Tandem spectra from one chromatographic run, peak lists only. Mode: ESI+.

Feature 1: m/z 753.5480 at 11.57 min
117.096 : 80
175.137 : 44
186.127 : 47
419.265 : 51
438.291 : 56
447.292 : 47
477.303 : 43
482.319 : 54
496.335 : 48
505.336 : 51
706.150 : 100
706.486 : 56
706.824 : 59
709.469 : 48

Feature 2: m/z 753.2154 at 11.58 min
99.086 : 46
117.096 : 100
157.127 : 59
175.136 : 77
389.254 : 43
438.288 : 44
447.293 : 48
482.316 : 73
505.332 : 41
563.377 : 41
679.457 : 42
706.155 : 82
706.485 : 77
706.824 : 47

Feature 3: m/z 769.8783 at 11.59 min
117.097 : 100
175.137 : 86
417.265 : 82
446.287 : 89
447.287 : 66
467.312 : 64
475.306 : 80
504.328 : 87
505.339 : 74
525.352 : 66
533.348 : 89
563.376 : 58
621.417 : 63
737.502 : 89

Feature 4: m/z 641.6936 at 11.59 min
133.091 : 53
389.255 : 59
409.266 : 74
438.289 : 92
447.291 : 82
467.308 : 68
489.824 : 58
496.337 : 52
505.329 : 52
525.353 : 56
525.855 : 54
554.376 : 100
583.390 : 54
639.401 : 71

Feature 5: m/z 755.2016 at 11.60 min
117.096 : 100
395.253 : 65
424.275 : 76
438.290 : 62
447.289 : 62
467.306 : 76
482.316 : 65
496.333 : 64
511.336 : 74
621.420 : 67
706.150 : 79
706.484 : 94
706.822 : 63
737.504 : 69

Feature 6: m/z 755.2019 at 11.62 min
117.095 : 76
380.247 : 74
395.254 : 66
424.273 : 68
447.293 : 100
453.295 : 87
467.308 : 73
482.315 : 88
511.334 : 69
679.458 : 58
706.151 : 78
706.485 : 80
706.820 : 68
737.502 : 78

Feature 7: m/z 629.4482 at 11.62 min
380.253 : 79
409.271 : 93
438.286 : 100
468.302 : 71
483.309 : 62
489.324 : 85
496.331 : 95
497.325 : 68
525.351 : 76
526.352 : 97
547.359 : 97
548.357 : 66
554.872 : 65
607.405 : 61

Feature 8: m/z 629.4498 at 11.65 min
117.097 : 59
389.245 : 53
431.280 : 52
432.273 : 59
438.293 : 53
447.290 : 64
454.795 : 57
467.309 : 100
496.327 : 95
512.329 : 52
518.350 : 75
525.353 : 60
547.370 : 55
576.383 : 68

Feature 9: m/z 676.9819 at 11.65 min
117.096 : 69
177.116 : 48
233.179 : 57
389.247 : 55
410.259 : 50
432.278 : 50
439.282 : 100
446.286 : 72
460.311 : 48
468.305 : 60
497.321 : 82
526.343 : 70
584.392 : 62
674.696 : 71

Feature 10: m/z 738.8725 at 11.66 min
117.095 : 91
186.127 : 98
409.273 : 79
431.281 : 84
438.289 : 83
447.296 : 81
467.312 : 100
489.327 : 94
496.335 : 88
547.365 : 79
621.421 : 97
679.461 : 99
735.503 : 86
736.501 : 79

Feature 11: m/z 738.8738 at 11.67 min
117.095 : 100
380.247 : 57
389.254 : 55
409.267 : 46
447.296 : 58
460.303 : 54
489.323 : 49
505.339 : 50
518.342 : 47
549.358 : 47
621.415 : 54
679.458 : 51
736.494 : 48
736.997 : 48

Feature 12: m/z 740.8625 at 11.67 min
117.095 : 79
389.254 : 70
409.272 : 86
431.282 : 94
433.278 : 79
438.287 : 95
447.297 : 76
467.313 : 68
489.319 : 100
496.330 : 71
505.334 : 68
518.345 : 70
563.378 : 78
737.503 : 75

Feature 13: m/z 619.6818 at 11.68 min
117.096 : 63
175.138 : 68
226.955 : 56
409.267 : 56
438.787 : 56
461.295 : 61
467.307 : 67
496.329 : 83
496.834 : 67
505.335 : 60
519.339 : 54
525.858 : 54
617.408 : 100
617.918 : 70

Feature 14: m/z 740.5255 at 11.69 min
117.095 : 78
402.262 : 59
409.273 : 64
431.281 : 94
433.281 : 66
438.293 : 97
447.295 : 100
460.306 : 69
467.309 : 61
489.328 : 84
491.320 : 67
496.333 : 67
525.354 : 71
737.501 : 83

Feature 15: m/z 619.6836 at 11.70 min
133.093 : 39
158.973 : 35
374.231 : 38
380.250 : 34
389.256 : 45
409.771 : 34
438.299 : 47
496.333 : 69
519.334 : 38
525.348 : 34
526.359 : 38
555.864 : 42
609.373 : 35
617.420 : 100

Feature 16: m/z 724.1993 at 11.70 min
117.096 : 39
380.252 : 32
389.253 : 33
438.292 : 54
447.297 : 44
496.333 : 33
505.337 : 37
679.463 : 39
706.152 : 66
706.488 : 43
720.828 : 65
721.164 : 100
721.500 : 57
721.832 : 31

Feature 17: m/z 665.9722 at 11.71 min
87.051 : 61
117.097 : 100
175.138 : 68
226.957 : 85
395.254 : 75
453.296 : 61
461.296 : 59
463.286 : 76
475.311 : 78
533.355 : 75
533.853 : 60
663.455 : 95
663.690 : 85
663.943 : 69

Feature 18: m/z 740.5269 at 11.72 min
117.096 : 79
175.137 : 78
409.274 : 87
431.284 : 100
433.282 : 76
438.293 : 93
447.296 : 79
460.305 : 98
467.311 : 94
489.325 : 76
496.333 : 75
518.349 : 87
679.466 : 79
737.503 : 96

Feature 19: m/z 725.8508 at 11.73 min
117.097 : 65
380.250 : 55
409.271 : 67
438.292 : 100
447.299 : 90
467.312 : 98
496.336 : 81
525.354 : 55
554.375 : 56
563.379 : 55
621.422 : 76
679.461 : 74
706.153 : 66
706.487 : 76

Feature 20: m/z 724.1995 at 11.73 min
117.096 : 70
175.137 : 60
389.254 : 77
409.271 : 71
438.290 : 67
447.296 : 90
467.315 : 73
496.333 : 62
505.338 : 84
525.354 : 67
621.421 : 100
679.461 : 100
720.825 : 56
721.165 : 79

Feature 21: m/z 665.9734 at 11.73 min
99.085 : 76
117.098 : 99
175.140 : 69
226.957 : 100
417.269 : 94
467.313 : 67
504.331 : 79
525.351 : 88
526.342 : 80
533.360 : 94
562.365 : 95
621.420 : 72
663.447 : 86
663.698 : 76

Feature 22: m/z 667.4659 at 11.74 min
175.138 : 66
417.260 : 68
438.289 : 100
446.287 : 68
453.297 : 66
460.303 : 64
461.290 : 64
475.308 : 84
496.332 : 81
504.334 : 94
519.336 : 68
525.352 : 73
533.353 : 98
563.379 : 66

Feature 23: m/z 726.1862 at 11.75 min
380.249 : 51
389.256 : 58
409.270 : 73
438.291 : 100
438.793 : 49
447.296 : 58
467.312 : 91
467.813 : 41
496.335 : 72
505.337 : 54
525.354 : 52
554.376 : 41
621.419 : 45
679.461 : 58

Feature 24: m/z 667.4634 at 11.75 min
117.097 : 79
133.089 : 55
157.127 : 64
175.138 : 68
226.956 : 100
395.252 : 66
417.271 : 62
424.273 : 60
432.274 : 60
439.278 : 56
533.350 : 69
548.359 : 61
555.371 : 64
665.957 : 98

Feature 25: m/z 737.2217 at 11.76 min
117.097 : 100
175.137 : 64
389.252 : 67
402.261 : 82
409.270 : 76
431.285 : 80
438.290 : 82
447.297 : 90
460.305 : 91
489.325 : 88
505.333 : 76
518.344 : 74
679.465 : 75
723.489 : 65

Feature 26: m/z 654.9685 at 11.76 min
108.093 : 72
366.235 : 81
395.254 : 68
417.267 : 100
446.290 : 78
482.325 : 88
496.339 : 68
511.337 : 74
526.348 : 70
613.910 : 77
651.695 : 93
651.948 : 74
652.444 : 96
652.688 : 95

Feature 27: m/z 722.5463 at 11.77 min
117.096 : 57
380.249 : 51
389.255 : 62
409.271 : 80
438.291 : 100
447.294 : 77
467.311 : 92
496.334 : 72
505.338 : 69
525.352 : 59
554.377 : 51
563.380 : 60
621.423 : 69
679.462 : 61

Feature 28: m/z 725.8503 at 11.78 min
117.096 : 49
380.248 : 50
389.254 : 47
409.270 : 73
438.290 : 100
447.296 : 68
467.310 : 86
467.812 : 47
496.332 : 73
505.338 : 62
525.354 : 53
563.379 : 51
621.420 : 60
679.460 : 59

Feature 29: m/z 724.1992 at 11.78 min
117.096 : 63
175.137 : 54
380.248 : 59
389.255 : 70
409.269 : 72
438.291 : 100
447.297 : 97
467.313 : 88
496.332 : 78
505.337 : 83
525.355 : 72
563.378 : 69
621.421 : 91
679.462 : 92

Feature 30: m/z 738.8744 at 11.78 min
117.096 : 100
175.138 : 56
402.260 : 60
409.271 : 70
438.290 : 67
447.294 : 65
460.304 : 71
489.323 : 77
496.333 : 60
563.381 : 55
621.419 : 57
665.446 : 55
679.460 : 65
736.744 : 70

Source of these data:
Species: Mus musculus
Acquired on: impact
Time: day 3 post-infection
Extract: 50% methanol
Health: healthy
Latitude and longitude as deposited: 32.84 N, 117.26 W
Material: feces
Infection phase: post
Method: LC-MS C18 positive ESI, maXis Impact
Treatment: uninfected control
Accession: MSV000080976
